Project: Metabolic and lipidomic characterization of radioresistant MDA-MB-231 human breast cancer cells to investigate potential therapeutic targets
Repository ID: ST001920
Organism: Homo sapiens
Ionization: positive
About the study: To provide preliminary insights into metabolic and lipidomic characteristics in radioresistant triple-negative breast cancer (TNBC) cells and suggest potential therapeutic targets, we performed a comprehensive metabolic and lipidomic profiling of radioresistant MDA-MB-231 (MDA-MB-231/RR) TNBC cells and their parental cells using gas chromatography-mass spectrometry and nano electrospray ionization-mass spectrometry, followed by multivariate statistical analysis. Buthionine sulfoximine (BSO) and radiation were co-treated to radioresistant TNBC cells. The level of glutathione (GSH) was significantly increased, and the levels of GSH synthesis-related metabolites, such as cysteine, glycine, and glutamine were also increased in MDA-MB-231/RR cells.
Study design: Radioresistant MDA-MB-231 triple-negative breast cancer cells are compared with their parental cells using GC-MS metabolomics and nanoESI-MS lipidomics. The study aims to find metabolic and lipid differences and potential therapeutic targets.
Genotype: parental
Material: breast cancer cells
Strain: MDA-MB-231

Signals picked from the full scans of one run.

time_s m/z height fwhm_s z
3 1028.2 2.3e4 1 -
3 1056.0 1.9e4 2 -
3 752.4 1.7e4 2 -
3 795.5 2.8e4 3 -
3 831.7 1.9e4 3 -
3 657.1 1.8e4 2 -
3 804.9 3.2e4 2 -
3 730.6 2.3e4 6 -
3 824.9 2.1e4 7 -
3 579.8 1.9e4 4 -
3 1069.9 1.8e4 4 -
3 718.5 3.6e4 2 -
3 747.7 2.7e4 1 -
3 1034.2 2.2e4 8 -
3 1059.2 2.0e4 1 -
3 535.1 1.7e4 7 -
3 782.1 1.7e4 2 -
3 896.8 2.7e4 5 -
3 780.5 2.0e4 2 -
4 735.4 2.7e4 2 -
4 797.4 2.2e4 5 -
4 835.0 2.0e4 8 -
4 772.9 1.8e4 6 -
4 1007.2 1.8e4 9 -
4 680.1 1.8e4 1 1
4 686.8 1.7e4 2 -
4 796.9 2.5e4 2 -
4 1041.1 2.0e4 4 -
4 1168.0 1.9e4 2 -
4 594.4 3.1e4 4 -
4 768.6 2.5e4 2 -
4 748.9 1.8e4 1 -
4 748.6 2.6e4 5 1
4 823.3 2.5e4 7 -
4 809.1 2.2e4 4 -
4 676.2 2.0e4 4 -
4 533.3 1.9e4 2 -
4 1068.8 1.8e4 4 -
4 817.8 3.6e4 4 -
4 758.0 3.0e4 3 -
4 1035.9 2.8e4 3 -
4 820.7 2.6e4 2 -
4 783.5 2.4e4 6 -
4 1043.2 2.2e4 4 1
4 985.0 1.8e4 2 -
4 821.3 1.8e4 1 -
4 988.7 1.8e4 1 -
4 724.2 1.8e4 2 -
4 1032.3 1.8e4 8 1
4 1042.3 2.3e4 1 1
4 757.7 2.1e4 7 -
4 835.9 1.8e4 13 -
4 616.9 1.8e4 4 -
4 613.1 1.7e4 3 -
4 895.7 3.7e4 18 -
4 986.4 2.3e4 6 1
4 783.4 2.3e4 3 -
4 1055.6 2.2e4 1 -
4 671.5 2.0e4 2 -
4 718.5 3.5e4 3 -
4 508.7 2.8e4 5 -
4 592.8 2.7e4 4 -
4 747.0 1.9e4 1 -
5 1014.8 2.1e4 4 -
5 805.4 2.0e4 3 -
5 823.0 1.8e4 3 -
5 759.6 3.5e4 9 -
5 718.6 3.3e4 2 -
5 811.8 2.1e4 1 -
5 577.2 2.0e4 2 -
5 1041.9 1.8e4 4 -
5 522.7 1.8e4 12 -
5 814.7 2.3e4 6 -
5 706.4 2.3e4 1 -
5 579.8 2.1e4 4 -
5 1034.9 1.9e4 1 -
5 601.2 1.9e4 3 -
5 1073.1 1.8e4 3 -
5 894.8 1.8e4 5 -
5 833.6 1.7e4 4 -
5 608.1 1.8e4 1 -
5 1129.8 1.7e4 3 -
5 624.7 2.1e4 4 -
5 624.2 1.7e4 1 -
5 595.3 2.7e4 2 -
5 1036.9 2.6e4 2 -
5 821.6 2.6e4 2 -
5 834.2 2.2e4 6 -
5 522.1 1.9e4 3 -
5 585.1 3.0e4 3 -
5 1168.6 2.3e4 7 -
5 986.3 2.3e4 11 -
5 685.1 1.9e4 3 -
5 574.9 1.8e4 1 -
5 1043.9 1.7e4 2 -
5 1026.5 2.6e4 1 -
5 792.7 2.4e4 1 -
5 828.6 2.4e4 5 -
5 754.5 2.2e4 4 -
5 742.5 2.0e4 1 -
